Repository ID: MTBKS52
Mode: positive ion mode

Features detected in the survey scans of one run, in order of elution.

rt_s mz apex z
978 551.538 2.1e1 -
978 470.466 1.9e1 -
978 105.963 1.5e1 -
978 617.601 2.8e1 -
978 642.603 2.5e1 -
978 601.563 2.3e1 -
978 112.520 2.0e1 -
978 927.276 1.8e1 -
978 682.658 1.5e1 -
979 587.542 2.4e1 -
979 391.298 2.0e1 -
979 645.626 2.0e1 -
979 384.356 1.5e1 -
979 145.954 1.3e1 -
979 147.941 1.0e1 -
979 648.661 3.3e1 -
979 149.034 1.7e1 -
980 532.509 1.6e1 -
980 184.991 3.6e1 -
980 664.677 3.5e1 -
980 684.650 2.0e1 -
980 691.670 1.6e1 -
980 124.092 8.1e0 -
981 512.534 3.3e1 -
981 141.004 2.5e1 -
981 641.603 2.2e1 -
981 521.491 2.0e1 -
981 514.539 1.5e1 -
981 732.747 1.3e1 -
981 756.720 1.2e1 -
981 730.718 1.2e1 -
981 662.670 3.7e1 -
981 579.580 3.2e1 -
981 520.494 2.2e1 -
981 714.685 1.8e1 -
982 548.525 3.1e1 -
982 591.583 2.7e1 -
982 143.965 2.6e1 -
982 649.666 2.2e1 -
982 639.670 2.0e1 -
982 677.657 1.6e1 -
982 634.640 4.4e1 -
982 616.586 3.2e1 -
982 643.608 1.9e1 -
982 557.498 1.0e1 -
982 479.458 9.1e0 -
982 355.312 8.3e0 -
983 603.580 2.7e1 -
983 692.713 2.1e1 -
983 715.213 1.5e1 -
983 170.100 1.4e1 -
983 669.599 1.0e1 -
983 146.989 4.4e1 -
983 550.539 4.0e1 -
983 624.651 3.5e1 -
983 609.625 3.0e1 -
983 607.618 2.7e1 -
983 496.478 2.0e1 -
983 406.353 1.8e1 -
984 593.593 2.9e1 -
984 561.529 1.9e1 -
984 470.487 1.3e1 -
984 494.818 1.1e1 -
984 562.538 4.1e1 -
984 182.200 2.8e1 -
984 571.497 1.4e1 -
984 720.712 1.2e1 -
984 147.942 1.1e1 -
985 575.545 3.0e1 -
985 721.387 2.9e1 -
985 657.614 1.9e1 -
985 157.091 9.1e0 -
985 493.465 8.2e0 -
985 612.197 4.4e1 -
985 581.583 3.2e1 -
985 640.220 1.7e1 -
985 171.155 1.3e1 -
986 549.531 3.3e1 -
986 624.210 2.6e1 -
986 215.137 2.0e1 -
986 626.561 1.5e1 -
986 533.501 1.5e1 -
986 546.509 2.2e1 -
986 497.509 6.1e0 -
987 610.646 3.5e1 -
987 603.571 2.5e1 -
987 613.194 1.9e1 -
987 243.889 1.8e1 -
987 422.366 8.1e0 -
987 633.626 2.7e1 -
987 710.688 1.4e1 -
987 112.524 1.1e1 -
987 142.098 1.1e1 -
988 686.664 3.4e1 -
988 708.699 2.1e1 -
988 186.986 1.7e1 -
988 438.411 1.2e1 -
988 658.629 2.9e1 -
988 692.688 2.1e1 -
988 143.963 1.7e1 -
988 585.516 1.3e1 -
988 245.893 1.1e1 -
989 496.492 1.8e1 -
989 509.483 1.7e1 -
989 223.998 1.5e1 -
989 611.540 1.2e1 -
989 102.132 3.9e1 -
989 624.639 3.1e1 -
989 661.663 2.4e1 -
989 561.523 2.0e1 -
989 141.001 2.0e1 -
989 506.481 1.6e1 -
989 393.309 9.1e0 -
990 596.630 4.4e1 -
990 632.622 4.3e1 -
990 560.521 3.0e1 -
990 609.614 2.7e1 -
990 619.465 1.2e1 -
990 622.636 4.2e1 -
990 630.603 3.5e1 -
990 105.963 1.3e1 -
990 754.745 7.1e0 -
991 568.580 4.3e1 -
991 564.564 3.8e1 -
991 182.195 3.2e1 -
991 591.577 2.9e1 -
991 497.500 1.3e1 -
991 470.475 1.3e1 -
991 685.657 1.0e1 -
991 184.992 3.3e1 -
991 621.628 3.1e1 -
991 652.677 2.7e1 -
991 182.979 1.8e1 -
992 102.079 2.2e1 -
992 520.499 1.7e1 -
992 217.116 1.6e1 -
992 521.504 1.6e1 -
992 738.696 8.5e0 -
992 605.576 3.7e1 -
992 672.636 2.6e1 -
992 561.512 1.7e1 -
992 511.501 1.5e1 -
992 483.483 7.6e0 -
992 259.166 6.1e0 -
993 618.598 4.2e1 -
993 406.352 2.2e1 -
993 537.529 2.1e1 -
993 539.536 1.7e1 -
993 616.595 3.3e1 -
993 182.200 2.9e1 -
993 526.551 2.6e1 -
993 706.694 2.0e1 -
993 443.346 1.9e1 -
993 508.492 1.6e1 -
993 619.442 1.3e1 -
993 499.530 7.1e0 -
994 624.648 3.6e1 -
994 553.552 2.3e1 -
994 498.520 2.0e1 -
994 619.615 2.9e1 -
994 522.524 2.8e1 -
994 567.577 2.3e1 -
994 573.502 2.1e1 -
994 124.095 1.2e1 -
994 711.681 9.3e0 -
995 703.699 1.7e1 -
995 685.608 1.4e1 -
995 562.545 3.8e1 -
995 670.641 2.4e1 -
995 715.672 2.1e1 -
995 136.026 1.6e1 -
995 611.212 1.3e1 -
995 265.974 9.1e0 -
995 721.607 8.6e0 -
995 129.996 7.7e0 -
995 384.360 7.1e0 -
996 604.595 4.1e1 -
996 630.591 3.3e1 -
996 595.594 2.7e1 -
996 704.700 2.7e1 -
996 688.667 2.1e1 -
996 586.526 2.0e1 -
996 147.939 9.1e0 -
996 620.620 3.7e1 -
996 610.627 3.5e1 -
996 650.672 3.3e1 -
996 536.534 2.7e1 -
996 565.552 2.7e1 -
996 659.650 1.6e1 -
996 140.999 1.0e1 -
997 564.558 4.1e1 -
997 646.634 3.5e1 -
997 619.604 2.7e1 -
997 537.519 2.5e1 -
997 561.537 1.9e1 -
997 583.615 1.9e1 -
997 485.379 1.3e1 -
997 480.450 1.0e1 -
997 581.592 3.5e1 -
997 638.668 3.1e1 -
997 103.962 2.6e1 -
997 524.533 2.2e1 -
998 538.549 3.2e1 -
998 512.530 2.6e1 -
998 521.490 1.6e1 -
998 139.994 1.4e1 -
998 734.658 6.1e0 -
999 718.733 1.4e1 -
999 758.239 7.1e0 -
999 590.573 3.8e1 -
999 608.624 3.6e1 -
999 650.663 3.5e1 -
999 589.553 2.5e1 -
1000 637.665 2.6e1 -
1000 587.551 1.8e1 -
1000 558.518 1.4e1 -
1000 595.606 3.1e1 -
1000 669.604 1.3e1 -
1000 493.455 1.1e1 -
1001 602.569 3.2e1 -
1001 635.630 2.7e1 -
1001 112.019 2.4e1 -
1001 583.523 1.5e1 -
1001 508.490 1.5e1 -
1001 141.985 1.2e1 -
1001 495.477 1.1e1 -
1001 541.442 1.0e1 -
1001 596.619 4.2e1 -
1001 534.511 2.3e1 -
1001 728.730 1.2e1 -
1002 774.774 7.1e0 -
1002 568.589 4.2e1 -
1002 546.511 2.0e1 -
1002 532.493 1.9e1 -
1002 498.516 1.6e1 -
1003 600.551 2.6e1 -
1003 520.507 1.3e1 -
1003 545.488 1.3e1 -
1003 273.176 3.0e1 -
1003 609.613 2.6e1 -
1003 496.495 2.3e1 -
1003 158.971 7.1e0 -
1004 635.645 3.1e1 -
1004 652.676 2.9e1 -
1004 184.988 1.4e1 -
1004 622.647 4.4e1 -
1004 636.661 3.5e1 -
1004 567.562 2.6e1 -
1005 673.637 1.9e1 -
1005 170.107 1.3e1 -
1005 143.960 9.6e0 -
1005 564.553 3.7e1 -
1005 624.635 3.7e1 -
1005 638.670 3.6e1 -
1005 588.554 2.7e1 -
1005 526.534 2.7e1 -
1005 629.581 2.5e1 -
1005 647.632 2.2e1 -
1005 575.522 1.9e1 -
1005 728.706 1.5e1 -
1005 744.720 1.4e1 -
1006 579.573 3.3e1 -
1006 630.600 2.7e1 -
1006 548.527 2.7e1 -
1006 686.649 2.6e1 -
1006 565.560 2.5e1 -
1006 551.552 2.4e1 -
1006 560.525 1.9e1 -
1006 612.651 1.7e1 -
1006 139.993 8.1e0 -
1006 414.286 4.0e1 -
1006 672.654 2.5e1 -
1006 600.568 2.4e1 -
1006 567.583 2.3e1 -
1006 534.514 2.0e1 -
1006 688.696 2.0e1 -
1007 576.557 3.2e1 -
1007 756.733 8.1e0 -
1007 660.652 3.2e1 -
1007 651.682 1.7e1 -
1007 700.665 1.5e1 -
1007 552.185 9.1e0 -
1007 139.987 6.1e0 -
1008 616.583 3.3e1 -
1008 595.606 3.3e1 -
1008 510.504 2.5e1 -
1008 589.547 1.9e1 -
1008 129.995 1.5e1 -
1008 146.988 3.2e1 -
1008 550.183 2.2e1 -
1008 171.152 1.1e1 -
1008 657.623 1.1e1 -
1008 105.962 9.9e0 -
1008 517.457 9.2e0 -
1008 804.566 7.1e0 -
1009 620.609 3.6e1 -
1009 609.630 2.9e1 -
1009 621.623 2.8e1 -
1009 519.145 1.0e1 -
1009 564.205 1.0e1 -
1009 622.634 3.8e1 -
1009 536.523 3.0e1 -
1009 631.604 2.9e1 -
1009 526.546 2.8e1 -
1009 614.561 2.5e1 -
1009 706.730 1.8e1 -
1009 498.506 1.6e1 -
1009 500.503 1.0e1 -
1010 538.541 3.9e1 -
1010 628.587 2.4e1 -
1010 669.619 2.4e1 -
1010 626.644 1.9e1 -
1010 667.683 1.7e1 -
1010 720.759 1.2e1 -
1010 143.969 8.1e0 -
1010 646.634 3.8e1 -
1010 273.174 3.5e1 -
1010 577.549 2.7e1 -
1010 591.586 2.3e1 -
1010 484.495 1.6e1 -
1010 545.474 1.6e1 -
1010 525.517 1.4e1 -
1011 552.563 3.7e1 -
1011 676.683 3.1e1 -
1011 586.532 2.7e1 -
1011 550.531 2.7e1 -
1011 612.633 2.2e1 -
1011 535.502 2.2e1 -
1011 696.662 2.1e1 -
1011 129.990 1.4e1 -
1011 648.645 3.7e1 -
1011 540.558 3.0e1 -
1011 601.553 2.7e1 -
1011 111.020 1.5e1 -
1011 158.974 1.2e1 -
1011 279.169 8.5e0 -
1012 595.595 3.5e1 -
1012 619.605 3.1e1 -
1012 563.535 2.2e1 -
1012 643.591 1.6e1 -
1012 157.089 8.1e0 -
1012 399.314 1.8e1 -
1012 506.499 1.7e1 -
1012 509.481 1.6e1 -
1012 173.085 9.1e0 -
1013 592.595 4.5e1 -
1013 602.570 3.6e1 -
1013 617.588 2.4e1 -
1013 546.510 2.2e1 -
1013 659.633 2.2e1 -
1013 508.482 1.7e1 -
1013 102.096 1.2e1 -
1013 664.678 3.9e1 -
1013 414.285 2.6e1 -
1013 539.544 1.8e1 -
1013 707.730 1.5e1 -
1013 112.019 1.1e1 -
1014 618.611 4.1e1 -
1014 630.591 3.5e1 -
1014 706.707 1.8e1 -
1014 521.490 1.7e1 -
1014 610.625 4.4e1 -
1014 580.594 4.3e1 -
1014 662.661 3.4e1 -
1014 591.564 2.8e1 -
1014 603.572 2.6e1 -
1014 700.694 2.1e1 -
1014 670.633 2.0e1 -
1014 668.639 1.7e1 -
1014 682.665 1.6e1 -
1014 112.114 9.1e0 -
1015 552.553 4.4e1 -
1015 652.676 2.6e1 -
1015 520.488 2.1e1 -
1015 534.503 1.9e1 -
1015 549.521 1.8e1 -
1015 478.450 8.1e0 -
1015 146.987 3.5e1 -
1015 574.533 2.8e1 -
1015 565.567 2.7e1 -
1015 631.602 2.6e1 -
1015 560.535 2.4e1 -
1015 265.970 1.7e1 -
1015 482.482 1.4e1 -
1015 712.661 1.3e1 -
1016 632.622 4.1e1 -
1016 548.530 2.7e1 -
1016 537.520 1.9e1 -
1016 568.588 4.3e1 -
1016 182.193 3.4e1 -
1016 588.553 3.0e1 -
1016 702.699 2.0e1 -
1016 627.570 1.8e1 -
1016 544.475 1.3e1 -
1016 183.204 5.1e0 -
1017 538.550 4.1e1 -
1017 684.636 1.9e1 -
1017 185.126 6.1e0 -
1017 563.539 2.8e1 -
1017 672.637 2.4e1 -
